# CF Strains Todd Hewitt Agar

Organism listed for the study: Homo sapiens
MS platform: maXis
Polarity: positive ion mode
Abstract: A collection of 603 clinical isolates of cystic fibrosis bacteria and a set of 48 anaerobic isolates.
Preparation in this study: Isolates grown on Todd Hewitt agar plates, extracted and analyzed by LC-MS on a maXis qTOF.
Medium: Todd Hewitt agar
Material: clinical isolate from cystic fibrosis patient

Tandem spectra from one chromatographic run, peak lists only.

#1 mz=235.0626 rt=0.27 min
Ion m/z	rel_int
56.992	7
67.971	7
81.028	8
82.034	13
83.040	28
85.106	6
93.022	29
95.039	12
95.943	7
98.038	6
109.053	8
110.045	100
110.114	9
111.047	18
118.058	5
120.025	5
121.008	6
121.049	5
123.041	6
125.040	8
137.036	11
148.018	5
153.033	6
154.038	9
155.042	11
162.063	9
177.016	5
200.040	7
207.075	11
208.079	6
217.054	26
235.065	36

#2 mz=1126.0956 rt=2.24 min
Ion m/z	rel_int
94.132	19
109.852	10
128.074	14
171.062	13
187.935	11
188.069	72
189.069	10
198.100	11
205.096	100
206.097	29
227.079	20
312.108	17
347.188	11
367.147	11
409.172	10
419.217	10
438.220	10
448.239	10
477.185	10
505.221	10
513.093	9
543.039	12
562.241	9
570.221	11
654.355	14
681.262	10
695.380	10
720.631	10
761.293	10
788.624	10
793.634	10
794.233	11
883.171	10
901.968	10
922.005	22
923.009	10

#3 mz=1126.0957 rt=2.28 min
Ion m/z	rel_int
144.082	11
146.053	10
188.070	66
189.070	17
204.772	9
205.096	100
206.104	16
227.081	11
268.128	8
279.124	8
281.113	8
417.193	11
420.272	8
433.265	10
446.217	11
446.331	8
455.183	12
475.281	9
486.195	8
503.168	10
512.625	11
519.231	9
548.622	11
558.899	8
569.267	8
578.291	8
613.670	9
619.277	8
650.354	12
706.326	11
728.164	11
787.178	11
921.427	10
921.802	9
922.026	20
998.174	8

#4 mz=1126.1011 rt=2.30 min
Ion m/z	rel_int
118.066	10
144.084	8
145.083	7
146.060	8
172.085	9
188.069	67
189.075	7
205.096	100
206.096	23
227.070	7
267.175	8
279.133	7
280.141	7
295.133	7
333.107	8
356.142	7
365.100	7
367.158	8
407.188	11
409.178	9
427.196	7
488.094	7
492.681	7
505.055	10
511.190	7
583.234	7
586.215	8
594.149	8
680.245	7
716.123	7
752.628	6
818.215	7
922.011	13
922.996	9
932.260	7
1065.455	7

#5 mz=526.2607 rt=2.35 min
Ion m/z	rel_int
94.047	14
95.957	14
110.070	78
136.075	20
138.062	25
159.085	16
166.060	20
171.124	16
187.074	56
187.111	16
188.071	31
205.077	15
223.104	22
227.112	100
228.119	25
229.097	24
230.015	16
244.132	17
244.168	15
245.817	15
250.115	16
262.162	16
268.073	16
279.110	16
283.120	15
293.152	22
299.173	16
303.036	15
303.091	15
308.169	14
324.334	15
384.227	14
409.222	18
437.216	17
508.240	16
509.261	17

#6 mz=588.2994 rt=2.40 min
Ion m/z	rel_int
86.099	14
88.039	14
168.036	18
170.890	14
173.129	16
181.060	16
185.065	14
185.130	15
186.061	20
187.107	100
188.073	14
197.133	15
197.979	14
201.119	26
202.080	22
205.068	17
205.097	21
211.087	19
225.122	16
228.114	17
230.112	14
235.144	19
284.094	15
285.117	26
285.165	19
303.127	59
316.152	15
339.109	14
341.107	23
351.953	15
356.191	19
384.186	22
385.177	16
540.207	15
586.277	15
586.725	16

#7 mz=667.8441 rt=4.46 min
Ion m/z	rel_int
86.096	14
119.998	15
120.079	29
147.077	17
197.127	19
213.160	20
215.140	16
227.107	16
229.153	47
230.113	34
230.158	16
244.092	16
244.127	72
245.113	24
262.095	15
296.154	14
310.214	18
317.141	18
341.181	34
342.182	30
344.178	15
358.181	16
383.227	18
383.284	15
427.219	17
430.250	14
440.241	17
473.277	100
474.275	15
507.256	14
511.761	15
579.773	15
584.323	28
619.279	14
649.331	15
664.336	15

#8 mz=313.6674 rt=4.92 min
Ion m/z	rel_int
93.067	14
109.097	13
115.042	11
116.012	11
119.037	12
123.075	10
131.000	34
149.013	20
161.102	12
164.083	12
167.022	13
178.059	22
178.084	17
182.080	15
182.115	12
184.160	11
185.069	12
195.089	12
202.992	12
206.055	52
211.041	11
213.076	12
214.753	17
221.034	17
221.154	11
231.099	11
235.151	11
237.210	10
239.040	16
255.121	17
255.142	11
273.132	100
274.098	11
274.136	12
301.137	13
312.153	11

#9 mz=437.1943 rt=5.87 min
Ion m/z	rel_int
87.041	8
106.062	9
136.931	8
143.093	20
154.972	11
161.095	9
186.955	8
191.137	10
193.121	11
195.057	9
204.995	11
205.032	8
210.124	8
218.029	8
232.159	9
234.110	8
243.120	9
243.997	8
250.153	11
251.104	9
256.924	9
262.134	8
287.114	11
290.209	10
300.072	11
304.988	10
305.099	9
324.693	8
325.227	9
334.182	8
341.887	13
343.133	12
395.239	9
397.079	8
422.244	8
437.193	100

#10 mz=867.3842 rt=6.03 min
Ion m/z	rel_int
115.034	15
135.002	14
151.004	15
176.877	11
223.054	11
280.138	11
281.081	16
320.921	11
368.104	10
398.848	14
421.227	13
434.189	14
435.122	12
437.195	24
437.268	10
438.203	20
439.201	27
440.876	11
453.186	100
454.189	21
523.171	11
527.016	15
530.902	12
574.950	10
585.889	11
587.806	12
594.393	15
600.204	10
643.035	11
651.095	13
658.941	11
669.165	11
671.085	12
685.020	11
692.177	14
865.231	17

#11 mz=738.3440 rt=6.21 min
Ion m/z	rel_int
89.062	7
129.102	7
131.001	10
159.193	8
182.054	7
191.087	7
255.164	6
270.817	7
273.112	8
296.199	6
310.270	8
324.136	11
325.309	7
332.157	8
342.191	8
368.142	7
391.178	7
401.818	7
405.032	6
408.043	8
429.211	6
437.101	7
437.192	100
437.248	6
437.284	6
438.196	42
439.193	13
442.948	6
446.486	9
490.931	7
512.918	8
523.098	6
552.073	7
567.310	6
625.014	6
715.299	6

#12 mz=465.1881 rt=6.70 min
Ion m/z	rel_int
115.036	15
123.113	14
130.999	9
141.095	13
171.121	8
176.064	15
178.982	14
184.984	10
194.019	9
197.044	11
207.017	12
208.895	10
213.108	13
223.053	10
230.163	8
232.134	8
236.048	9
236.947	10
237.116	11
258.912	17
260.951	13
262.024	12
279.001	11
296.097	10
312.993	12
316.973	8
317.051	10
323.154	17
331.111	20
348.163	12
349.155	8
373.163	11
407.112	9
434.972	9
463.304	11
465.191	100
